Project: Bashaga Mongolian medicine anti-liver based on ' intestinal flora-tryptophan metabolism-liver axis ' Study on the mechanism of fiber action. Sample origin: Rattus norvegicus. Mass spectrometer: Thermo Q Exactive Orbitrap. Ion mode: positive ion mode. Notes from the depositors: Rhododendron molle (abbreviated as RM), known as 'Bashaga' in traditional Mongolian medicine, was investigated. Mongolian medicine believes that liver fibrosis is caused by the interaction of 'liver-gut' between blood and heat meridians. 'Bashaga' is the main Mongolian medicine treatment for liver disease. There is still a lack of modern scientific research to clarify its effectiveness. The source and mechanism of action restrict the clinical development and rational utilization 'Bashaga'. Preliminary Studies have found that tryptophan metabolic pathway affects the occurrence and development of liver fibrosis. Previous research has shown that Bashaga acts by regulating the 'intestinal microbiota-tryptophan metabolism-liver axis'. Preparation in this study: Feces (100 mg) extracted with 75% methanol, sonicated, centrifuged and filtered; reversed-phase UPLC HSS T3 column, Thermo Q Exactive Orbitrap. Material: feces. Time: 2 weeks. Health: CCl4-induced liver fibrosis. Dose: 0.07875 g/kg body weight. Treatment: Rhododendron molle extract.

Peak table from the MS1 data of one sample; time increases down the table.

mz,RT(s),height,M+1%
108.9142,88,3.9e5,-
269.1245,88,3.8e5,-
174.9536,88,3.7e5,-
230.1864,88,2.7e5,-
261.1445,88,2.6e5,-
296.1342,88,2.5e5,-
383.1234,88,2.0e5,-
262.1398,88,2.0e5,-
272.1241,88,1.9e5,-
102.0555,90,2.5e6,-
265.0232,90,9.5e5,-
272.9634,90,8.6e5,-
265.9987,90,7.0e5,-
289.1506,90,6.2e5,-
361.1583,90,5.7e5,-
194.1025,90,5.5e5,-
381.0793,90,5.2e5,-
333.1659,90,4.8e5,-
200.1759,90,4.8e5,-
258.1097,90,4.7e5,-
198.0973,90,4.6e5,-
247.9853,90,4.4e5,-
220.9744,90,4.1e5,-
196.1083,90,4.0e5,-
236.1130,90,3.7e5,-
260.1969,90,3.6e5,-
377.1321,90,3.1e5,-
233.9822,90,2.8e5,-
222.1346,90,2.6e5,-
124.0760,90,1.9e5,-
113.0714,92,2.0e6,-
115.0870,92,1.9e6,-
164.0919,92,1.9e6,-
206.1025,92,1.2e6,-
132.1133,92,1.0e6,-
134.0813,92,8.5e5,-
234.9900,92,7.9e5,-
275.1601,92,6.4e5,-
114.0554,92,5.2e5,-
253.0006,92,4.7e5,-
233.1133,92,4.2e5,-
130.0977,92,4.0e5,-
139.5311,92,4.0e5,-
245.0770,92,4.0e5,-
316.1027,92,3.6e5,-
279.0004,92,3.4e5,-
128.0232,92,3.3e5,-
262.9851,92,3.2e5,-
200.0443,92,2.9e5,-
127.0392,92,2.6e5,-
141.9522,92,2.4e5,-
233.0634,92,2.1e5,-
120.1023,92,2.0e5,-
155.9747,95,1.5e6,-
132.9585,95,1.1e6,-
208.1181,95,9.4e5,-
166.0534,95,9.2e5,-
246.1814,95,9.2e5,-
206.1388,95,8.4e5,-
218.1025,95,7.6e5,-
146.0814,95,6.8e5,-
192.1232,95,5.0e5,-
157.0078,95,5.0e5,-
173.0923,95,4.9e5,-
187.1079,95,4.3e5,-
177.0873,95,3.2e5,-
190.9639,95,3.1e5,-
325.0216,95,3.1e5,-
230.1022,95,2.9e5,-
224.6000,95,2.7e5,-
198.9690,95,2.7e5,-
213.1235,95,2.7e5,-
129.0661,95,2.6e5,-
247.1290,95,2.4e5,-
205.1184,95,2.4e5,-
314.1346,95,2.3e5,-
238.1286,95,2.3e5,-
125.0712,95,2.3e5,-
137.0711,95,2.2e5,-
236.1494,95,2.2e5,-
294.0032,95,2.1e5,-
220.0817,95,2.1e5,-
292.1140,95,2.1e5,-
286.1398,95,2.1e5,-
172.9737,95,2.0e5,-
275.9934,95,2.0e5,-
252.1082,95,1.9e5,-
113.0181,95,1.8e5,-
293.1345,95,1.8e5,-
175.1079,97,2.6e6,-
240.9562,97,2.3e6,-
265.0007,97,2.3e6,-
186.9690,97,2.2e6,-
235.0126,97,2.0e6,-
222.9901,97,1.3e6,-
104.0711,97,1.3e6,-
355.0324,97,1.2e6,-
170.0338,97,1.1e6,-
138.0551,97,1.1e6,-
263.9930,97,1.1e6,-
176.1283,97,1.1e6,-
204.9796,97,1.1e6,-
133.0597,97,1.0e6,-
219.0352,97,1.0e6,-
232.9744,97,1.0e6,-
248.9897,97,1.0e6,-
295.0113,97,9.8e5,-
202.1916,97,8.7e5,-
242.9531,97,7.5e5,-
144.9585,97,7.3e5,-
124.5260,97,6.8e5,-
185.0391,97,6.8e5,-
174.0763,97,6.6e5,-
246.0061,97,6.4e5,-
250.1286,97,5.6e5,-
385.0652,97,5.5e5,-
158.0814,97,5.2e5,-
167.9745,97,5.1e5,-
234.1337,97,4.8e5,-
133.5311,97,4.8e5,-
133.0497,97,4.7e5,-
220.1181,97,4.6e5,-
325.0711,97,4.6e5,-
189.0872,97,4.4e5,-
254.9808,97,4.4e5,-
277.0007,97,4.1e5,-
249.9773,97,4.0e5,-
115.0393,97,3.8e5,-
291.1376,97,3.7e5,-
203.9718,97,3.6e5,-
253.0232,97,3.3e5,-
168.0868,97,3.1e5,-
184.9534,97,3.1e5,-
402.1620,97,2.9e5,-
308.1342,97,2.9e5,-
160.9533,97,2.9e5,-
358.1613,97,2.8e5,-
266.1236,97,2.7e5,-
262.1034,97,2.5e5,-
185.9612,97,2.3e5,-
221.0240,97,2.3e5,-
133.0079,97,2.2e5,-
261.1083,97,2.1e5,-
267.9750,97,2.1e5,-
263.1603,97,2.1e5,-
192.0870,97,2.0e5,-
164.9847,99,1.9e6,-
365.1053,99,1.1e6,-
206.9952,99,1.1e6,-
216.1232,99,6.5e5,-
161.0294,99,3.8e5,-
260.0532,99,3.8e5,-
190.9842,99,3.6e5,-
274.0920,99,3.2e5,-
146.9740,99,2.9e5,-
310.1133,99,2.7e5,-
188.0005,99,2.6e5,-
307.1137,99,2.6e5,-
292.1028,99,2.2e5,-
116.9656,99,1.9e5,-
244.0793,101,2.5e6,-
186.0763,101,2.0e6,-
225.1234,101,1.2e6,-
443.0484,101,1.1e6,-
215.9955,101,7.0e5,-
126.0553,101,6.3e5,-
157.0610,101,6.2e5,-
276.0167,101,5.7e5,-
205.0819,101,3.7e5,-
360.1501,101,3.4e5,-
279.0163,101,3.1e5,-
226.0822,101,3.1e5,-
325.1130,101,3.0e5,-
374.1556,101,2.7e5,-
303.1665,101,2.3e5,-
311.9932,101,2.1e5,-
306.0271,101,2.0e5,-
116.9664,101,2.0e5,-
168.0657,103,9.5e5,-
222.0974,103,9.4e5,-
322.0220,103,8.9e5,-
144.0658,103,7.1e5,-
317.0911,103,5.1e5,-
397.0427,103,3.5e5,-
304.0115,103,2.3e5,-
139.0391,103,2.2e5,-
182.0561,103,2.1e5,-
278.1236,103,1.8e5,-
148.1267,105,1.8e6,-
276.1191,105,1.6e6,-
190.1075,105,1.4e6,-
114.0666,105,1.1e6,-
203.1504,105,1.1e6,-
255.1340,105,8.2e5,-
259.1401,105,7.1e5,-
148.1250,105,6.3e5,-
123.0556,105,6.2e5,-
216.0980,105,5.7e5,-
230.0959,105,5.3e5,-
227.1139,105,5.1e5,-
